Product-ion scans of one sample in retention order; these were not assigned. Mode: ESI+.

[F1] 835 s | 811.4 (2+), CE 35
**s, over 30%** 679.9, 680.5, 736.6
**m, 10 to 30%** 666.1, 722.7, 737.6, 1164.6, 1165.6
**w, up to 10%** 681.5, 787.9, 788.7, 793.6, 1065.5, 1221.6

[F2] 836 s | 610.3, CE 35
**s, over 30%** 397.2, 448.2
**m, 10 to 30%** 195.1, 365.3, 368.3, 398.3, 436.2, 449.3, 577.3
**w, up to 10%** 236.3, 366.4, 437.2, 578.4

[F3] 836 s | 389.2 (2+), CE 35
**s, over 30%** 324.8
**m, 10 to 30%** 316.0, 351.9
**w, up to 10%** 264.4, 273.3, 325.8

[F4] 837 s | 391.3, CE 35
**s, over 30%** 149.1, 325.3
**m, 10 to 30%** 167.1, 279.1, 316.1, 352.3
**w, up to 10%** 260.8, 273.6, 316.8, 326.3

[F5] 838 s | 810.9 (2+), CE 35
**s, over 30%** 679.8, 680.6, 736.6
**m, 10 to 30%** 666.1, 722.6, 737.6, 788.2, 1164.6, 1165.5
**w, up to 10%** 793.2, 1065.6, 1066.5, 1221.6, 1222.6

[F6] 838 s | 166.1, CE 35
**s, over 30%** 120.1
**w, up to 10%** 121.1, 149.0

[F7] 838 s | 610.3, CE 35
**s, over 30%** 397.3, 448.3
**m, 10 to 30%** 195.1, 365.3, 398.3, 436.2, 449.2, 577.4
**w, up to 10%** 236.2, 366.2, 368.3, 450.4, 578.4, 592.4

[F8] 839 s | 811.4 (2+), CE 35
**s, over 30%** 666.1, 680.1, 736.4, 737.1, 1164.6
**m, 10 to 30%** 681.1, 722.7, 788.1, 789.0, 793.1, 1065.6, 1165.6, 1221.7
**w, up to 10%** 308.3

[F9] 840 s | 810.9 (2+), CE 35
**s, over 30%** 680.0, 736.4, 737.0, 737.6
**m, 10 to 30%** 666.1, 681.0, 722.6, 788.1, 1065.6, 1164.6, 1165.5, 1221.6
**w, up to 10%** 727.7, 788.8

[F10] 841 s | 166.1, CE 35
**s, over 30%** 120.1
**w, up to 10%** 121.1, 149.1

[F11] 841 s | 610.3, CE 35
**s, over 30%** 397.3, 448.3
**m, 10 to 30%** 195.1, 365.3, 398.3, 436.2, 449.3, 577.3
**w, up to 10%** 174.1, 236.2, 368.3, 396.5, 450.3, 578.4

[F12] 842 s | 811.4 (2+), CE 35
**s, over 30%** 666.1, 680.1, 736.3, 737.0, 737.6, 1164.6
**m, 10 to 30%** 681.0, 722.7, 727.6, 787.9, 788.7, 793.1, 1065.5, 1165.6

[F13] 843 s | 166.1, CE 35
**s, over 30%** 120.1
**w, up to 10%** 121.1, 149.1

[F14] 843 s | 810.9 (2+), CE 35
**s, over 30%** 680.1, 722.6, 736.5, 737.1
**m, 10 to 30%** 666.1, 681.1, 738.1, 788.2, 793.2, 1065.6, 1164.6, 1165.6, 1221.6
**w, up to 10%** 727.7

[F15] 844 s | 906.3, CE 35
**s, over 30%** 535.9, 888.1
**m, 10 to 30%** 353.2, 517.9, 722.3, 733.3, 743.0, 749.3, 889.4
**w, up to 10%** 428.8, 606.3, 710.7, 845.4, 887.1

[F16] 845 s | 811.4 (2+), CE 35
**s, over 30%** 680.1, 736.7
**m, 10 to 30%** 666.1, 681.1, 722.7, 737.6, 788.2, 1065.6, 1164.5, 1165.6
**w, up to 10%** 727.7, 789.1, 793.1, 1221.6

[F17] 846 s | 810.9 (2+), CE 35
**s, over 30%** 679.9, 680.5, 736.6
**m, 10 to 30%** 666.1, 722.6, 737.5, 788.5, 793.2, 1164.6, 1165.6
**w, up to 10%** 787.9, 1065.5, 1221.6, 1222.6

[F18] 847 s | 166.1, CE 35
**s, over 30%** 120.0
**w, up to 10%** 121.1, 149.1

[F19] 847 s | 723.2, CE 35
**s, over 30%** 353.0, 705.2
**m, 10 to 30%** 321.2, 513.0, 687.2
**w, up to 10%** 325.1, 335.3, 339.1, 371.3, 467.3, 496.1, 530.2, 635.6, 661.6

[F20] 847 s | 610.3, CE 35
**s, over 30%** 397.2, 448.3
**m, 10 to 30%** 195.1, 365.3, 368.2, 398.3, 436.3, 449.3, 577.3
**w, up to 10%** 236.3, 366.3, 396.3, 450.4, 578.4

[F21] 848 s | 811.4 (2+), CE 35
**s, over 30%** 680.1, 736.4, 737.1
**m, 10 to 30%** 665.8, 681.1, 722.7, 738.0, 788.2, 793.2, 1065.6, 1164.5, 1165.6, 1221.6
**w, up to 10%** 666.7

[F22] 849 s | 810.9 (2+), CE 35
**s, over 30%** 680.2, 736.6
**m, 10 to 30%** 666.1, 737.6, 788.1, 1164.6, 1165.6
**w, up to 10%** 722.4, 723.1, 727.7, 793.3, 1065.6, 1221.6, 1222.7

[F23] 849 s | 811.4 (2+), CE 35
**s, over 30%** 736.6
**m, 10 to 30%** 666.1, 679.8, 680.5, 737.5, 788.2, 1164.5
**w, up to 10%** 722.3, 723.1, 727.7, 793.3, 1065.5, 1165.6, 1221.7

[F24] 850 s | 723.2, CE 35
**s, over 30%** 353.2, 705.1
**m, 10 to 30%** 277.2, 307.2, 352.6, 356.9, 477.2, 513.1, 531.2, 542.4, 659.0, 703.6
**w, up to 10%** 549.0, 680.7

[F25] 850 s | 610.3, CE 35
**s, over 30%** 397.3, 448.3
**m, 10 to 30%** 195.1, 365.2, 368.3, 398.3, 436.2, 449.3, 577.4, 578.3
**w, up to 10%** 236.2, 396.5, 450.4, 592.4

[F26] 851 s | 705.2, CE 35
**s, over 30%** 339.3, 353.2, 363.4, 364.4, 512.5, 513.1, 659.1, 680.3, 686.3, 687.4, 693.6
**m, 10 to 30%** 334.3, 565.4, 615.7

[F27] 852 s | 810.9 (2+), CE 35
**s, over 30%** 680.1, 736.3, 737.1
**m, 10 to 30%** 666.1, 722.3, 723.1, 788.0, 793.3, 1065.6, 1164.6, 1165.6, 1221.6
**w, up to 10%** 738.3, 1222.6

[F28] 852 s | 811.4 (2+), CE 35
**s, over 30%** 680.1, 736.4, 737.1
**m, 10 to 30%** 665.8, 666.6, 681.1, 722.6, 788.1, 1065.6, 1164.6, 1165.6, 1166.7, 1221.6
**w, up to 10%** 728.1

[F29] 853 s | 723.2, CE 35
**s, over 30%** 353.2, 512.7, 705.1, 706.1
**m, 10 to 30%** 319.1, 351.1, 456.4, 470.3, 532.4, 596.5, 641.5, 676.9, 685.3, 703.7

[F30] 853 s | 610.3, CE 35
**s, over 30%** 397.2, 448.2
**m, 10 to 30%** 195.1, 365.3, 368.3, 398.3, 436.2, 449.2, 577.4
**w, up to 10%** 236.3, 366.4, 578.3

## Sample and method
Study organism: Solanum melongena
Mass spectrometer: LTQ-FT (Thermo Fisher Scientific)
Sample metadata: cultivar: Senryounigou; tissue: peel of fruit; organism: Solanum melongena
Project: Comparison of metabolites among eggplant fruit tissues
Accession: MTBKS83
